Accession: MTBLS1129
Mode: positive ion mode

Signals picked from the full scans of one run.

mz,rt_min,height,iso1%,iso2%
160.134,0.40,5.6e4,8,-
152.058,0.40,5.1e4,6,-
188.129,0.40,4.1e4,-,-
348.072,0.40,2.7e4,12,-
386.244,0.40,2.4e4,-,-
542.372,0.40,2.3e4,25,-
541.305,0.40,2.3e4,-,-
176.038,0.40,2.2e4,-,-
158.028,0.40,2.5e4,-,-
204.126,0.41,1.9e6,7,1
204.382,0.41,3.2e4,-,-
177.958,0.43,5.9e4,2,-
214.920,0.52,9.2e5,-,-
84.961,0.52,8.5e5,-,-
97.992,0.52,7.0e4,-,-
316.057,0.52,3.6e4,-,-
152.058,0.53,4.3e4,6,-
186.112,0.54,2.3e4,-,-
348.069,0.54,3.5e4,-,-
112.050,0.54,2.9e4,-,-
364.064,0.55,4.4e4,-,-
174.992,0.55,9.1e4,4,-
219.020,0.55,6.9e4,7,-
169.037,0.55,5.3e4,-,-
188.024,0.55,3.0e4,-,-
204.125,0.56,1.7e6,7,1
204.380,0.56,3.3e4,-,-
123.056,0.57,7.4e5,4,-
133.033,0.58,2.0e5,5,4
150.059,0.58,8.6e4,5,-
308.093,0.59,2.2e5,9,4
346.037,0.59,2.2e4,-,-
324.044,0.59,2.2e4,13,6
137.048,0.60,2.8e6,6,-
220.999,0.60,1.1e5,-,-
119.035,0.60,5.6e4,-,-
137.320,0.60,4.8e4,-,-
110.035,0.60,2.2e4,-,-
159.029,0.60,1.5e5,5,-
282.119,0.66,2.6e4,11,-
153.041,0.68,3.8e5,4,-
236.992,0.68,3.2e4,8,-
348.069,0.68,3.0e4,10,-
248.149,0.73,1.6e5,10,1
202.180,0.75,8.1e4,11,-
261.057,0.81,7.2e4,7,-
113.035,0.81,2.2e4,-,-
329.028,0.82,5.0e4,-,-
267.059,0.83,1.2e5,8,-
269.163,0.83,5.4e4,-,-
136.078,0.85,4.1e5,6,-
165.057,0.85,3.1e5,7,-
182.081,0.85,2.4e5,8,1
123.046,0.85,1.7e5,6,-
119.051,0.85,1.4e5,7,-
147.046,0.85,1.2e5,7,1
91.054,0.85,4.2e4,6,-
95.049,0.85,4.0e4,5,-
266.033,0.86,5.5e4,-,-
166.057,0.86,2.1e4,-,-
401.102,0.86,2.1e4,19,-
248.149,0.88,7.7e4,10,-
132.102,0.91,3.0e4,7,-
86.098,0.91,2.9e4,-,-
216.056,0.92,3.6e4,7,-
176.038,0.96,2.1e4,8,-
216.056,0.99,8.8e4,6,-
132.102,0.99,8.1e4,7,-
86.098,0.99,4.3e4,4,-
432.239,0.99,4.1e4,16,3
301.143,0.99,4.1e4,-,-
347.149,0.99,3.4e4,16,3
319.154,0.99,2.5e4,-,-
470.185,0.99,2.1e4,17,-
214.920,1.02,9.4e5,4,-
84.961,1.02,8.7e5,-,-
186.925,1.02,2.0e5,-,-
97.992,1.02,7.5e4,-,-
316.056,1.02,3.6e4,-,-
241.981,1.02,2.5e4,-,-
88.953,1.02,2.3e4,-,-
613.158,1.03,5.5e4,19,9
307.084,1.03,1.3e5,23,-
326.057,1.04,4.8e4,23,-
125.987,1.20,1.1e5,-,-
218.142,1.29,2.3e4,-,-
152.058,1.45,2.2e5,5,-
574.161,1.45,4.7e4,19,4
306.081,1.45,4.3e4,-,-
292.073,1.45,4.3e4,-,-
284.099,1.46,3.4e4,11,-
353.041,1.46,5.7e4,12,-
220.999,1.46,4.1e4,-,-
559.392,1.46,3.2e4,2,-
137.047,1.47,1.0e6,4,-
559.150,1.47,6.8e5,18,3
291.070,1.47,4.6e5,-,-
307.045,1.47,1.2e5,-,-
214.920,1.52,8.0e5,-,-
84.960,1.52,7.8e5,-,-
362.890,1.52,2.6e4,-,-
152.056,1.68,4.2e4,6,-
290.086,1.68,2.7e4,-,-
214.090,1.69,6.2e4,-,-
273.955,1.70,2.6e4,-,-
143.998,1.70,1.7e5,-,-
128.019,1.71,2.8e4,-,-
137.047,1.76,1.4e5,5,-
275.077,1.76,1.0e5,10,1
291.051,1.76,3.3e4,-,-
527.159,1.77,5.8e4,18,3
159.027,1.77,2.3e4,-,-
188.066,1.77,4.8e4,7,-
120.082,1.90,2.6e6,11,-
250.038,1.90,7.5e4,10,-
103.055,1.90,5.9e5,6,-
166.087,1.90,4.5e5,8,1
369.111,1.90,8.7e4,15,-
118.066,1.90,7.3e4,-,-
95.049,1.90,7.2e4,5,-
120.337,1.90,4.5e4,-,-
149.060,1.90,3.3e4,10,-
102.047,1.90,3.2e4,-,-
572.137,1.90,2.6e4,25,8
91.054,1.90,2.5e4,7,-
119.073,1.90,2.3e4,-,-
320.097,1.93,1.9e5,11,-
357.248,1.93,8.9e4,16,-
367.150,1.93,5.0e4,16,-
336.070,1.93,2.2e4,12,8
179.128,1.94,2.1e4,22,-
472.281,1.94,2.4e4,48,-
250.093,1.97,2.1e4,-,-
305.085,1.98,2.2e4,12,-
265.080,1.99,5.6e4,-,-
509.219,1.99,3.4e4,48,-
487.239,1.99,2.8e4,47,-
364.877,2.01,1.5e5,45,-
546.805,2.01,4.5e4,55,-
214.920,2.02,8.6e5,-,-
84.960,2.02,8.1e5,-,-
186.925,2.02,1.7e5,-,-
344.880,2.02,1.6e5,-,-
279.097,2.02,5.0e4,12,-
398.200,2.02,3.6e4,-,-
381.701,2.02,2.4e4,32,-
219.135,2.03,7.8e4,-,-
295.130,2.07,6.4e4,12,-
360.201,2.08,4.1e4,60,-
172.073,2.10,7.4e5,5,-
128.046,2.10,1.6e5,-,-
439.181,2.11,2.4e4,-,-
217.104,2.11,9.8e4,-,-
511.987,2.12,4.2e4,60,-
512.238,2.13,4.8e4,-,-
230.141,2.13,4.7e4,-,-
233.149,2.13,4.4e4,10,-
281.151,2.13,2.1e4,-,-
384.115,2.14,2.4e4,16,-
247.128,2.15,5.4e4,11,-
406.200,2.15,2.7e4,43,-
450.262,2.16,3.0e4,45,-
120.080,2.16,3.0e4,8,-
223.109,2.16,2.2e4,-,-
243.133,2.18,7.5e4,10,-
302.412,2.19,3.3e4,27,-
631.792,2.19,2.1e4,57,-
408.885,2.19,2.9e5,55,-
612.819,2.19,1.1e5,57,-
421.532,2.19,3.5e4,65,-
302.416,2.19,3.3e4,-,-
490.786,2.19,3.1e4,51,-
302.664,2.19,2.2e4,-,-
306.916,2.19,2.2e4,24,-
403.554,2.22,2.7e4,64,-
232.157,2.22,5.3e5,10,-
482.760,2.22,2.6e4,44,-
417.244,2.22,2.2e4,23,-
365.212,2.23,4.0e4,37,-
253.118,2.28,3.2e4,11,-
500.922,2.29,5.5e4,64,-
425.726,2.29,3.7e4,45,-
425.977,2.29,3.1e4,-,-
567.298,2.29,2.2e4,88,-
261.130,2.29,5.1e4,12,-
298.097,2.30,6.5e4,12,-
400.718,2.30,2.7e4,-,-
375.189,2.31,1.4e5,13,2
439.224,2.31,2.9e4,45,-
400.464,2.31,2.8e4,43,-
485.357,2.33,5.4e4,24,-
188.071,2.34,2.0e6,8,1
146.060,2.34,3.1e5,6,-
144.081,2.34,1.6e5,9,-
118.066,2.34,1.6e5,6,-
170.060,2.34,6.3e4,11,-
205.097,2.34,5.3e4,13,-
159.092,2.34,3.9e4,-,-
143.072,2.34,3.9e4,-,-
117.058,2.34,3.4e4,-,-
188.318,2.34,3.4e4,-,-
132.081,2.34,3.1e4,11,-
289.049,2.34,2.9e4,-,-
227.081,2.34,2.9e4,-,-
115.054,2.34,2.7e4,-,-
435.238,2.34,2.5e4,41,-
366.185,2.35,2.5e4,59,-
416.250,2.35,6.0e4,37,-
734.301,2.37,4.1e4,29,10
386.628,2.37,2.3e4,34,-
281.113,2.39,2.4e4,-,-
143.997,2.40,6.7e4,-,-
437.261,2.40,4.0e4,42,-
277.120,2.41,2.1e4,14,-
231.169,2.43,2.5e4,-,-
362.192,2.43,2.5e4,17,-
475.917,2.44,4.4e4,79,-
305.158,2.44,3.1e4,14,-
155.155,2.45,2.8e4,9,-
496.278,2.45,2.6e4,83,-
372.460,2.45,2.2e4,33,-
458.583,2.48,6.3e4,68,-
500.313,2.48,3.1e4,56,-
687.372,2.48,2.6e4,69,-
333.878,2.49,4.4e4,52,-
412.243,2.50,2.2e4,64,-
454.247,2.51,2.4e4,46,-
269.126,2.51,2.3e4,-,-
214.920,2.52,9.1e5,-,-
84.960,2.52,7.9e5,-,-
298.045,2.52,5.5e4,-,-
279.097,2.52,4.7e4,15,-
349.183,2.56,2.6e4,-,-
463.910,2.58,8.8e4,77,-
695.358,2.58,4.0e4,65,-
246.170,2.59,4.2e4,12,-
428.902,2.60,3.1e4,82,-
710.511,2.60,2.7e4,-,-
710.078,2.61,1.3e5,-,-
828.091,2.61,9.3e4,5,-
710.220,2.61,9.2e4,-,-
709.795,2.61,8.8e4,5,-
828.421,2.61,6.4e4,-,-
710.362,2.61,6.0e4,-,-
709.651,2.61,4.0e4,31,-
993.505,2.61,3.9e4,11,-
993.704,2.61,3.5e4,-,-
621.195,2.61,3.1e4,64,-
642.849,2.61,2.8e4,70,-
993.904,2.61,2.6e4,-,-
827.754,2.61,2.3e4,-,-
828.757,2.61,2.1e4,-,-
709.937,2.61,1.4e5,-,-
827.920,2.61,6.4e4,137,-
621.318,2.61,4.5e4,-,-
621.449,2.61,4.1e4,-,-
652.808,2.61,4.1e4,66,-
621.573,2.61,3.2e4,-,-
993.302,2.61,2.7e4,34,-
550.806,2.61,2.6e4,53,-
316.212,2.62,1.6e5,13,2
573.817,2.62,3.8e4,56,-
367.539,2.62,3.4e4,61,-
477.240,2.63,3.0e4,59,-
402.698,2.65,4.8e4,48,-
461.753,2.65,4.8e4,49,-
430.264,2.68,2.2e4,-,-
585.829,2.68,2.2e4,58,-
245.186,2.69,2.6e4,-,-
617.361,2.69,2.5e4,27,-
446.239,2.70,2.4e4,17,-
437.865,2.71,2.5e4,68,-
578.804,2.73,8.6e4,59,-
874.414,2.75,2.2e4,-,-
599.389,2.76,3.2e4,29,-
584.934,2.76,3.1e4,92,-
456.235,2.78,2.2e4,57,-
495.766,2.78,4.3e4,56,-
537.540,2.80,3.5e4,-,-
537.288,2.80,3.3e4,66,-
430.032,2.80,2.2e4,-,-
430.234,2.80,2.5e4,-,-
472.775,2.81,3.2e4,52,-
458.248,2.81,2.5e4,44,-
521.784,2.83,6.8e4,65,-
631.348,2.83,6.5e4,66,-
585.811,2.84,5.9e4,59,-
568.801,2.85,2.9e4,54,-
379.538,2.86,2.7e4,63,-
501.605,2.87,8.2e4,81,-
751.899,2.87,3.6e4,82,-
520.804,2.88,2.8e4,55,-
577.554,2.89,3.7e4,36,-
577.299,2.89,2.9e4,100,-
462.743,2.91,3.7e4,52,-
515.297,2.92,2.7e4,53,-
471.259,2.93,1.2e5,5,-
471.009,2.93,7.9e4,56,-
627.676,2.93,5.3e4,100,-
572.814,2.93,4.3e4,54,-
471.760,2.93,3.3e4,-,-
630.357,2.93,3.8e4,69,-
468.709,2.94,3.5e4,50,-
528.789,2.94,3.3e4,56,-
599.846,2.95,3.0e4,61,-
503.764,2.96,3.4e4,59,-
575.808,2.97,2.1e4,63,-
279.168,2.98,2.3e4,16,-
374.228,2.98,2.2e4,-,-
553.298,3.00,6.0e4,56,-
809.431,3.01,2.3e4,93,-
214.920,3.02,9.0e5,-,-
84.961,3.02,7.7e5,-,-
539.958,3.02,5.0e4,89,-
508.027,3.02,4.1e4,-,-
507.775,3.02,4.0e4,65,-
496.279,3.02,2.7e4,72,-
779.894,3.06,3.0e4,85,-
520.266,3.06,7.2e4,81,-
540.040,3.06,2.1e4,-,-
486.887,3.07,2.2e4,77,-
797.448,3.08,3.0e4,35,-
418.202,3.08,2.2e4,40,-
627.330,3.09,5.2e4,108,-
471.000,3.09,2.4e4,-,-
470.749,3.09,2.4e4,91,-
556.989,3.09,5.5e4,92,-
539.298,3.11,5.9e4,87,-
808.442,3.11,2.9e4,85,-
451.767,3.11,2.2e4,54,-
726.343,3.12,2.3e5,80,-
497.212,3.12,3.8e4,80,-
451.218,3.12,2.7e4,-,-
552.307,3.12,2.1e4,57,-
559.343,3.15,7.6e4,25,5
260.185,3.16,4.8e4,-,-
840.445,3.16,3.6e4,40,12
572.833,3.16,2.3e4,61,-
182.191,3.17,3.3e5,11,1
565.291,3.17,3.9e4,91,-
430.242,3.22,2.7e4,20,-
622.348,3.26,5.7e4,62,-
633.335,3.26,2.6e4,70,-
299.109,3.30,7.6e4,11,-
736.381,3.31,3.0e4,73,-
895.623,3.35,2.5e4,10,-
895.826,3.35,2.2e4,-,-
746.522,3.35,2.1e4,-,-
726.914,3.39,2.2e4,-,-
214.920,3.52,8.7e5,-,-
84.961,3.52,7.5e5,-,-
171.148,3.54,4.2e4,10,-
882.888,3.54,2.7e4,82,-
218.212,3.55,7.1e4,12,-
695.881,3.60,1.4e5,70,-
706.870,3.60,7.5e4,76,-
714.856,3.60,5.5e4,73,-
613.342,3.60,3.9e4,61,-
476.908,3.60,3.8e4,78,-
233.077,3.62,5.2e4,11,-
456.186,3.64,2.6e4,45,-
547.781,3.69,2.3e4,56,-
385.147,3.79,2.5e4,16,-
505.723,3.80,2.3e4,52,-
714.376,4.00,3.2e4,110,-
214.920,4.01,8.4e5,4,-
84.961,4.01,7.1e5,-,-
186.925,4.01,1.7e5,-,-
298.046,4.01,3.9e4,-,-
608.932,4.07,6.1e4,4,-
609.132,4.07,5.8e4,-,-
760.913,4.07,5.8e4,64,-
761.166,4.07,5.5e4,5,-
608.732,4.07,3.7e4,19,-
609.334,4.07,3.6e4,-,-
760.660,4.08,3.0e4,56,-
246.244,4.27,1.5e5,12,1
435.167,4.27,1.1e5,16,50
187.127,4.27,5.2e4,10,4
479.143,4.28,2.4e4,18,105
261.110,4.39,1.4e5,10,-
214.920,4.51,8.2e5,4,-
84.961,4.51,7.2e5,-,-
186.925,4.51,1.6e5,-,-
158.154,4.66,7.6e4,8,-
97.992,4.67,4.8e4,-,-
225.195,4.71,3.0e4,-,-
292.153,4.73,4.3e4,13,-
142.976,4.88,2.7e4,-,-
275.277,4.90,6.2e4,8,-
299.183,4.90,3.1e4,12,-
274.442,4.90,2.4e4,-,-
230.246,4.93,3.9e4,16,-
290.267,4.97,4.4e4,14,-
130.966,4.99,2.1e4,-,-
214.920,5.01,8.3e5,4,-
84.960,5.01,6.9e5,-,-
298.045,5.01,3.1e4,-,-
125.987,5.05,1.7e5,-,-
200.238,5.07,1.1e5,11,-
